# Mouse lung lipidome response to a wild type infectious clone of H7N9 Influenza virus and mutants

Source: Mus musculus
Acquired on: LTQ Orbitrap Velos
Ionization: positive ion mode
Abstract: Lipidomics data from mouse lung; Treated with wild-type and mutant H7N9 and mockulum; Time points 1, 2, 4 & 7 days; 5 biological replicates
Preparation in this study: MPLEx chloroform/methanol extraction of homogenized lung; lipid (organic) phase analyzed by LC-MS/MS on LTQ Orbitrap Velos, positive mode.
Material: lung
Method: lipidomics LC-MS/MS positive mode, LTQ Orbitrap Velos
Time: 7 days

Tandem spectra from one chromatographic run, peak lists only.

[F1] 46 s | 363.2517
99.0986 ... 26
148.9474 ... 19
205.0634 ... 26
246.9957 ... 100
265.1645 ... 17
275.0008 ... 7
300.1732 ... 10
303.0691 ... 8
303.9841 ... 7
305.2543 ... 5
318.1094 ... 5
319.0796 ... 11
322.0526 ... 5
345.0672 ... 22

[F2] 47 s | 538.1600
149.0443 ... 89
150.0430 ... 7
151.0411 ... 20
167.0549 ... 16
169.0508 ... 7
221.0835 ... 15
223.0633 ... 12
281.0499 ... 58
282.0503 ... 27
283.0473 ... 66
299.0604 ... 78
300.0616 ... 34
301.0578 ... 100
343.0143 ... 13
344.9734 ... 13
345.9738 ... 6
346.9728 ... 28
359.0263 ... 7
361.0243 ... 18
415.0359 ... 8
416.0363 ... 11
417.0331 ... 77

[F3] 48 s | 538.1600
281.1563 ... 5
283.0307 ... 10
505.1714 ... 31
521.1281 ... 100

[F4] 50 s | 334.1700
171.0836 ... 7
181.1626 ... 5
231.0450 ... 23
245.1365 ... 6
246.0664 ... 22
252.2055 ... 9
262.0803 ... 7
263.1895 ... 100
271.1003 ... 15
273.9979 ... 77
275.0122 ... 12
277.1835 ... 7
288.0960 ... 17
288.9973 ... 45
289.9399 ... 20
290.9393 ... 7
292.8334 ... 65
298.1798 ... 9
306.8926 ... 26
316.0122 ... 56
317.2216 ... 47
325.2605 ... 7

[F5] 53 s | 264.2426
147.1817 ... 4
179.1507 ... 5
191.1318 ... 50
193.1990 ... 100
204.2286 ... 12
206.0560 ... 7
219.1902 ... 15
221.1252 ... 9
223.0130 ... 13
223.9909 ... 5
246.2937 ... 49
247.2484 ... 10

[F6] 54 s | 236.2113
129.9843 ... 8
138.0397 ... 5
138.9737 ... 7
151.0247 ... 18
153.0900 ... 4
154.1507 ... 7
159.0397 ... 9
163.9404 ... 7
165.1528 ... 34
166.1513 ... 4
176.0272 ... 9
178.1876 ... 9
190.0610 ... 7
191.0605 ... 32
191.9641 ... 85
193.1075 ... 59
194.0705 ... 5
195.0084 ... 82
200.0755 ... 5
218.1864 ... 76
219.1023 ... 100
219.9453 ... 8

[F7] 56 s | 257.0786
117.1545 ... 14
137.1239 ... 22
140.0440 ... 13
145.1354 ... 9
147.1429 ... 30
169.0984 ... 11
172.0790 ... 11
173.1045 ... 59
183.1472 ... 17
187.1692 ... 9
197.0642 ... 44
199.1111 ... 18
199.9693 ... 9
211.0605 ... 11
212.1006 ... 18
213.1265 ... 37
214.0592 ... 52
216.0580 ... 49
228.0840 ... 84
238.1680 ... 27
239.1759 ... 100
240.0226 ... 55

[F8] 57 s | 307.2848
153.1391 ... 8
167.1720 ... 12
191.1487 ... 7
221.0899 ... 28
235.1971 ... 7
236.1568 ... 29
247.2964 ... 15
249.0905 ... 15
250.1720 ... 10
261.2227 ... 9
262.2116 ... 12
263.1985 ... 17
264.1023 ... 44
265.0817 ... 14
265.9586 ... 13
266.8365 ... 9
271.3394 ... 13
272.0480 ... 11
281.0193 ... 7
286.9644 ... 10
289.1886 ... 100
290.1526 ... 29

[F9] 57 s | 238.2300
116.9675 ... 15
117.9708 ... 8
129.9790 ... 5
147.9899 ... 4
149.0136 ... 5
153.0266 ... 100
167.1535 ... 17
171.0371 ... 23
177.9994 ... 8
181.0327 ... 9
187.8818 ... 5
191.8784 ... 6
195.9295 ... 5
196.0103 ... 13
196.0386 ... 9
214.8948 ... 7
214.9289 ... 22
224.9243 ... 4
229.9223 ... 11
238.2272 ... 90

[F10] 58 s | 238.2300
102.0013 ... 8
121.0527 ... 7
151.1400 ... 6
153.0693 ... 16
165.2068 ... 11
167.0956 ... 17
175.1486 ... 11
178.0837 ... 48
178.9722 ... 6
193.1184 ... 30
194.0022 ... 6
195.0293 ... 57
195.9977 ... 42
196.9792 ... 49
197.9883 ... 13
202.0536 ... 20
203.1434 ... 29
210.0779 ... 30
211.1182 ... 10
211.8778 ... 10
220.0944 ... 100
221.0711 ... 87

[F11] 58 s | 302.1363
214.0634 ... 11
229.0470 ... 17
231.0625 ... 100
231.9194 ... 5
242.0987 ... 13
242.1115 ... 13
259.9033 ... 4
268.0850 ... 13
277.9166 ... 9
300.0999 ... 48
302.1367 ... 34

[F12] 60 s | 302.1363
231.0454 ... 100
239.2581 ... 5
241.1965 ... 5
242.0929 ... 12
257.1222 ... 14
257.9286 ... 10
259.0136 ... 16
260.9809 ... 9
273.1335 ... 7
284.1704 ... 12
285.1226 ... 19
300.1130 ... 6
